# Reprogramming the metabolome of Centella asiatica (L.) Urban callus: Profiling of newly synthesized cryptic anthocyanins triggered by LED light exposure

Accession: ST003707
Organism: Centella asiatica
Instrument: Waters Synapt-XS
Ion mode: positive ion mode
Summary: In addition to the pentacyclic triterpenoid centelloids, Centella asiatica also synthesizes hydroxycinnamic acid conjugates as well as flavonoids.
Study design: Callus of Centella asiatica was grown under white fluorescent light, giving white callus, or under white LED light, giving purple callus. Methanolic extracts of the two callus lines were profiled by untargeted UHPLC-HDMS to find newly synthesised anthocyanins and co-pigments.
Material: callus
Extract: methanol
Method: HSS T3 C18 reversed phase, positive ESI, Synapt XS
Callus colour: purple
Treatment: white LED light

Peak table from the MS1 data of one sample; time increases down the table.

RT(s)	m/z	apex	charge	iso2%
141	314.097	2.2e2	-	-
141	224.143	2.9e2	-	-
141	334.090	2.8e2	-	-
141	181.112	2.6e2	-	-
142	200.004	2.6e2	-	-
142	194.135	2.4e2	-	-
143	357.241	4.7e2	-	-
143	224.146	2.2e2	-	-
143	158.015	2.2e2	-	-
144	280.117	2.3e2	-	-
144	414.264	2.2e2	-	-
144	612.223	3.1e2	-	-
146	389.068	3.4e2	-	-
146	208.069	3.6e2	-	-
146	266.103	3.2e2	-	-
146	443.176	2.2e2	-	-
146	525.191	6.6e2	-	-
146	612.230	4.8e2	-	-
146	927.308	3.6e2	-	-
147	907.301	3.2e2	-	-
147	444.125	2.6e2	-	-
147	606.263	4.1e2	1	-
147	642.161	4.6e2	-	-
147	612.218	3.1e2	-	-
147	316.107	4.2e2	-	-
147	617.199	2.4e2	-	-
148	442.172	6.3e2	-	-
148	266.107	6.1e2	-	-
148	233.070	4.0e2	-	-
148	470.135	2.8e2	-	-
148	412.210	2.7e2	-	-
148	453.660	2.5e2	-	-
148	334.087	6.4e2	-	-
148	195.081	4.2e2	-	-
148	335.085	5.5e2	-	-
148	470.155	3.0e2	-	-
148	526.182	6.5e2	-	-
148	384.179	4.2e2	-	-
149	375.119	4.5e2	-	-
149	461.658	3.8e2	-	-
149	600.236	2.2e2	-	-
149	453.165	3.6e2	2	-
149	600.724	2.1e2	-	-
149	927.270	7.3e2	1	-
149	340.101	6.2e2	-	-
149	314.099	3.5e2	-	-
149	469.151	2.9e2	-	-
149	507.181	2.8e2	-	-
149	341.190	2.4e2	-	-
149	510.133	2.3e2	-	-
149	435.143	4.7e2	-	-
149	233.074	4.6e2	-	-
149	470.146	4.4e2	2	-
149	291.107	3.3e2	-	-
149	274.086	3.0e2	-	-
149	590.245	5.6e2	-	-
149	334.089	4.9e2	-	-
149	375.122	4.6e2	-	-
149	214.059	3.9e2	-	-
149	482.153	3.0e2	-	-
149	253.090	2.8e2	-	-
149	527.187	2.7e2	-	-
149	574.218	2.4e2	-	-
150	259.101	6.5e2	-	-
150	507.173	4.9e2	1	-
150	315.160	4.5e2	-	-
150	617.210	3.6e2	-	-
150	471.145	2.4e2	-	-
150	606.270	4.2e2	1	-
150	426.230	3.8e2	-	-
150	266.107	6.1e2	-	-
150	315.095	5.8e2	-	-
150	435.146	5.6e2	-	-
150	297.084	2.6e2	-	-
150	293.086	2.5e2	-	-
150	159.041	6.8e2	-	-
150	489.160	4.8e2	-	-
150	145.060	4.2e2	-	-
150	937.269	3.8e2	1	-
150	297.080	3.1e2	-	-
150	527.200	2.5e2	-	-
151	936.291	6.9e2	-	-
151	545.204	5.3e2	-	-
151	514.179	4.5e2	-	-
151	937.253	2.7e2	-	-
151	600.228	2.5e2	-	-
151	755.293	2.2e2	-	-
151	412.216	2.1e2	-	-
151	929.286	2.1e2	-	-
151	538.182	6.8e2	1	13
151	523.240	4.8e2	1	-
151	109.036	2.6e2	-	-
151	616.203	2.8e2	-	-
151	295.124	2.6e2	-	-
151	359.113	2.6e2	-	-
151	482.161	2.4e2	-	-
151	539.193	2.2e2	1	-
152	189.055	6.5e2	-	-
152	608.721	6.5e2	2	-
152	235.079	4.2e2	-	-
152	304.177	3.2e2	-	-
152	475.208	2.9e2	-	-
152	500.155	2.5e2	-	-
152	312.220	4.7e2	-	-
152	291.108	3.6e2	-	-
152	295.119	2.7e2	-	-
152	937.319	2.2e2	-	-
152	280.119	2.1e2	-	-
152	907.299	6.0e2	-	-
152	268.151	5.8e2	-	-
152	907.340	5.3e2	-	-
152	316.101	3.1e2	-	-
152	181.063	2.8e2	-	-
152	461.669	2.6e2	-	-
152	470.138	2.4e2	-	-
152	417.139	2.2e2	-	-
152	500.161	2.6e2	-	-
152	315.161	3.5e2	1	-
152	908.324	3.2e2	1	-
152	412.211	2.5e2	-	-
152	559.182	2.5e2	-	-
152	392.220	2.1e2	-	-
153	235.082	2.2e2	-	-
153	233.073	4.5e2	-	-
153	928.301	3.4e2	-	-
153	657.191	2.2e2	-	-
153	928.285	3.8e2	-	-
153	392.210	2.8e2	-	-
153	475.216	2.6e2	-	-
153	253.087	2.5e2	-	-
153	341.187	2.3e2	-	-
153	445.124	2.3e2	-	-
153	907.305	5.4e2	-	-
154	928.275	4.1e2	-	-
154	606.270	4.1e2	-	-
154	937.269	3.8e2	-	-
154	545.214	3.8e2	-	-
154	612.218	3.1e2	-	-
154	755.275	2.9e2	-	-
154	251.081	2.4e2	-	-
154	197.110	4.2e2	-	-
154	608.721	7.1e2	-	-
154	559.197	2.8e2	-	-
154	489.168	2.8e2	-	-
154	509.229	2.7e2	1	-
154	937.288	3.8e2	-	-
154	507.173	3.5e2	-	-
154	482.151	2.4e2	-	-
154	908.348	2.4e2	-	-
155	612.239	3.5e2	-	-
155	527.185	2.5e2	-	-
155	657.195	2.2e2	-	-
155	461.663	4.2e2	-	-
155	470.146	4.0e2	-	-
155	384.176	3.7e2	-	-
155	197.106	3.7e2	-	-
155	375.116	3.4e2	-	-
155	928.254	3.0e2	-	-
155	509.236	2.8e2	-	-
155	618.202	2.2e2	-	-
155	606.257	2.4e2	-	-
155	559.185	2.3e2	-	-
156	315.158	4.3e2	-	-
156	315.092	3.8e2	-	-
156	453.171	3.2e2	2	-
156	908.302	2.5e2	-	-
156	295.123	2.2e2	-	-
156	609.226	2.8e2	-	-
156	291.118	2.4e2	-	-
156	545.200	2.5e2	1	-
156	928.293	3.6e2	-	-
156	617.204	3.4e2	-	-
156	937.275	3.2e2	1	-
156	612.228	3.0e2	-	-
156	574.217	3.0e2	-	-
156	600.234	2.2e2	-	-
157	319.112	4.9e2	-	-
157	242.206	4.7e2	-	-
157	470.149	3.9e2	-	-
157	314.097	3.8e2	2	-
157	618.212	2.2e2	-	-
157	463.130	3.8e2	-	-
157	461.221	4.2e2	1	-
157	145.063	2.2e2	-	-
157	370.159	2.2e2	-	-
158	606.270	5.3e2	-	-
158	590.260	3.5e2	-	-
158	523.247	2.5e2	-	-
158	908.318	2.4e2	-	-
158	435.147	3.8e2	-	-
158	469.141	2.5e2	-	-
158	426.233	2.2e2	-	-
158	642.155	3.6e2	-	-
158	937.252	2.9e2	-	-
158	334.087	6.2e2	-	-
158	454.233	3.9e2	1	-
158	314.101	3.5e2	-	-
158	609.237	2.5e2	-	-
159	268.152	3.8e2	-	-
159	471.144	2.6e2	-	-
